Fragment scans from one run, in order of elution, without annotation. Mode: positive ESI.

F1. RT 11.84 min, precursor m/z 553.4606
Major (> 30 %): [226.9454,553.4572]
Moderate (5–30 %): [123.0396,128.0627,138.1342,141.0670,158.9601,193.1887,216.9238,265.2496,270.2714,300.2894,330.8408,349.2622,363.1849,536.5337,550.3290,550.6344]

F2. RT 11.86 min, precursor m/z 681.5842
Major (> 30 %): [120.9636,158.9593,226.9509,263.1289,265.9596,298.9104,305.2016,312.3312,346.2061,397.2990,416.3615,467.3083,540.5328,611.4965,615.4985,616.4987,679.5342,681.5771]

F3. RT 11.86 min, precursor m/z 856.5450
Major (> 30 %): [184.0711,362.9293,430.9041,447.9068,729.4760,788.5570,789.5526,790.5718,791.5734,854.7211]
Moderate (5–30 %): [125.0199,135.1144,158.9623,226.9497,265.9611,583.0719,617.3931,790.6920]

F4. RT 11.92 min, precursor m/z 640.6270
Major (> 30 %): [356.3502,638.6108,640.6252]
Moderate (5–30 %): [158.9668,243.9505,264.2756,282.2747,311.2987,312.2926,312.3348,320.0127,503.2926,577.4850,624.0681,637.5113,637.5885,638.4449,638.5269]

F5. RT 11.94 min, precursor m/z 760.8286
Major (> 30 %): [125.0022,137.1333,184.0733,226.9505,286.2620,349.9987,352.8944,420.8844,443.3522,446.2718,537.3238,623.5000,624.5094,691.5284,692.5604,704.1768,720.4766,758.5121]

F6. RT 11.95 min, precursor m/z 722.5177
Major (> 30 %): [135.1155,191.1896,226.9505,279.2672,359.2580,364.2617,685.4346,685.4943]
Moderate (5–30 %): [107.0843,121.0976,154.0032,184.0709,187.1111,217.1552,223.1488,284.3401,360.2614,719.8237]

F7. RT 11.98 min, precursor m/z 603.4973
Major (> 30 %): [90.9776,226.0793,226.9520,233.0768,263.1679,267.0638,270.9753,291.1727,306.1826,320.2977,321.3058,336.3411,363.9325,366.8981,430.9083,600.5127,601.6228,603.4946]

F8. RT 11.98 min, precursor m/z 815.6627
Major (> 30 %): [49.0391,226.9503,265.9631,356.3533,362.9267,424.2484,638.6213,748.4918,812.6098,813.6909,815.6678]
Moderate (5–30 %): [216.9328,219.0737,336.9207,364.2893,747.5266,760.6372,813.5754]

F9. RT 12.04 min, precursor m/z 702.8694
Major (> 30 %): [226.9504]
Moderate (5–30 %): [133.1081,145.8840,158.9635,173.1316,184.0747,185.0708,195.0315,211.0929,227.9599,270.9781,294.9382,362.9268,430.9170,460.1766,510.4974,633.5524,634.5350]

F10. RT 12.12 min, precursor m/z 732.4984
Major (> 30 %): [122.9975,123.1166,135.0044,146.9866,148.0079,158.9690,184.0725,315.2161,357.3517,362.9271,430.9123,545.2448,571.8532,663.5350,670.4355,689.4568,729.5197,732.4996]

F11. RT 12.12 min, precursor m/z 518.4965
Major (> 30 %): [135.0193,158.9623,179.0724,226.9517,235.1272,263.1284,315.0184,315.0960,406.3084,434.2643,454.4297,458.2834,487.2070,487.2596,515.3596,515.3903,516.4458,516.4865]

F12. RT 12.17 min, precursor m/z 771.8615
Major (> 30 %): [184.0729,226.9509,362.9254,430.9134]
Moderate (5–30 %): [158.9645,164.0083,185.0767,185.0937,186.0764,294.9389,362.9632,365.6765,498.9010,588.5320,633.5331,768.5822,768.6816,769.6171]

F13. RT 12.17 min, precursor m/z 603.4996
Major (> 30 %): [158.9612,163.0327,226.9491,333.1536,603.4962]
Moderate (5–30 %): [135.0407,207.1272,285.2370,298.2709,308.1978,326.3016,329.1253,362.9520,502.5619,586.5649,590.5071,600.6129,601.4841]

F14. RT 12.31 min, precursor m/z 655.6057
Major (> 30 %): [655.6012]
Moderate (5–30 %): [121.1013,132.9038,158.9665,173.1131,196.1773,285.9519,362.9267,368.9462,551.3365,564.6844,585.5661,587.5089,610.8513,619.6278,622.4828,652.5603,653.5790]

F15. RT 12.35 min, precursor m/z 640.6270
Major (> 30 %): [226.9488,640.6230]
Moderate (5–30 %): [169.0471,232.8942,242.9347,269.2748,283.2925,284.2946,294.9413,312.3255,313.3264,354.3429,501.4553,509.3428,534.5052,638.5215,638.6006,638.6735]

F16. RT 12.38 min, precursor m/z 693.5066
Major (> 30 %): [184.0698,218.9223,226.9515,294.9360,312.2502,329.2472,355.9586,538.5894,569.2980,625.5175,626.5362,627.5057,629.5029,630.1641,647.5023,691.4192,691.5137]
Moderate (5–30 %): [269.7256]

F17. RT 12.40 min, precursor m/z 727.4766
Major (> 30 %): [591.4946,592.4990]
Moderate (5–30 %): [129.0707,184.0760,226.9471,312.2608,395.3349,545.4504,563.1029,663.5307,664.5853,669.4460,684.5073,685.4296,686.4334,724.5984,725.6228,727.4760]

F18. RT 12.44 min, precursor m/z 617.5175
Major (> 30 %): [617.5134]
Moderate (5–30 %): [179.1022,228.0724,235.0912,252.9725,284.2667,285.2971,302.2935,311.2966,338.3429,345.1339,361.2433,501.4739,549.0052,561.5376,575.5420,615.3555,615.5443]

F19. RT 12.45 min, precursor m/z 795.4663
Major (> 30 %): [158.9615,184.0721,226.9521]
Moderate (5–30 %): [227.0043,227.9582,255.1790,263.1129,319.2270,420.8952,575.4323,586.5112,587.5377,664.5381,671.0451,728.5394,731.4865,732.5001,791.5845]

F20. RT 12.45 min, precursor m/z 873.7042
Major (> 30 %): [121.1037,134.0185,226.9553,228.9532,239.9435,301.1292,304.0840,364.9272,430.9088,494.2623,501.3581,568.4258,617.4231,621.2691,870.6179,871.6017,872.1928,873.6981]

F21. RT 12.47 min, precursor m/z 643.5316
Major (> 30 %): [167.0655,294.9386,375.2121,583.3224,611.3793,640.6265,641.5552,641.6339,643.5302]
Moderate (5–30 %): [179.1077,199.0157,227.9554,249.0777,313.3291,362.9203,437.1346,583.5370,622.6180]

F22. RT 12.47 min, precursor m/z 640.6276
Major (> 30 %): [640.6252]
Moderate (5–30 %): [104.1047,111.1126,158.9645,162.0564,173.0744,226.9489,286.2758,287.2761,303.2316,311.2975,337.8129,384.3790,389.1747,391.3121,472.6513,624.5857,638.4507]

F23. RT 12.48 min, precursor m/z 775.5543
Major (> 30 %): [184.0714,226.9479,362.9272,363.9478,643.5245,644.5457,773.5908,775.5529]
Moderate (5–30 %): [132.1052,164.0118,167.9786,205.0513,251.1286,253.1024,265.9632,432.9156,731.4919,773.6597]

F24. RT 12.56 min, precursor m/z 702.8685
Major (> 30 %): [226.9498,362.9248]
Moderate (5–30 %): [158.9610,184.0700,227.9533,294.9365,362.9669,362.9805,430.9113,563.5430,564.5417]
Minor (≤ 5 %): [70.9614,155.1827,197.1285,216.9106,544.4328,661.4949]

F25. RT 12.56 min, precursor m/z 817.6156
Major (> 30 %): [184.0772,362.9270,788.5560,817.6042]
Moderate (5–30 %): [152.1183,249.0238,257.2735,278.1858,352.8955,430.9081,455.3379,464.3757,508.1540,550.4220,556.8522,756.4998,756.5764,815.5829]

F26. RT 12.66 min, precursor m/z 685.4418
Major (> 30 %): [683.5950,685.4347]
Moderate (5–30 %): [107.9647,156.1054,158.9593,175.9400,237.2452,267.1244,275.2669,311.2530,325.2709,362.9261,364.2567,378.2690,413.1156,549.4802,550.4971,617.5160]

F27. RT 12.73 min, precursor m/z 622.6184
Major (> 30 %): [226.9511,338.3404,622.6095]
Moderate (5–30 %): [179.1416,214.0067,216.9175,311.2932,311.3716,312.2919,319.2367,339.3339,367.2399,384.3582,395.2353,559.3654,571.7342,619.4741,620.4070]

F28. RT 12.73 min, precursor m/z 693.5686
Major (> 30 %): [123.1210,158.9599,184.0721,216.9261,226.9493,226.9693,227.9516,235.1516,270.3134,312.2638,379.2360,420.8818,538.6057,629.5491,633.3126,651.6987,690.4408,691.4628]

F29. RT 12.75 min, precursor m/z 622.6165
Major (> 30 %): [158.9668,311.2899,338.3387,339.3380,620.5443,622.6135]
Moderate (5–30 %): [95.0952,142.9632,216.9209,249.2029,312.2901,327.2150,352.8958,440.2249,480.7712,606.4409,619.3317,619.5099]

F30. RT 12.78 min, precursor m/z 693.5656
Major (> 30 %): [105.1115,164.0013,184.0793,216.9287,219.2088,226.9490,276.9333,287.1306,310.1450,311.2950,352.8953,354.2720,354.9087,412.7935,418.2832,433.1839,690.5615,693.5641]

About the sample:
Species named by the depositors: Bryozoan and Tunicates
Acquired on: maXis
Study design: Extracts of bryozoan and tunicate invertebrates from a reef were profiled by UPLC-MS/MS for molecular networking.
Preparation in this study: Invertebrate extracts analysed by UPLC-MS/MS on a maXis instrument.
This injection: method: UPLC-MS/MS, maXis; material: invertebrate extract (bryozoan or tunicate)
Data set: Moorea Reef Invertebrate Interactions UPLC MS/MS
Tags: SILAC, Yeast
MassIVE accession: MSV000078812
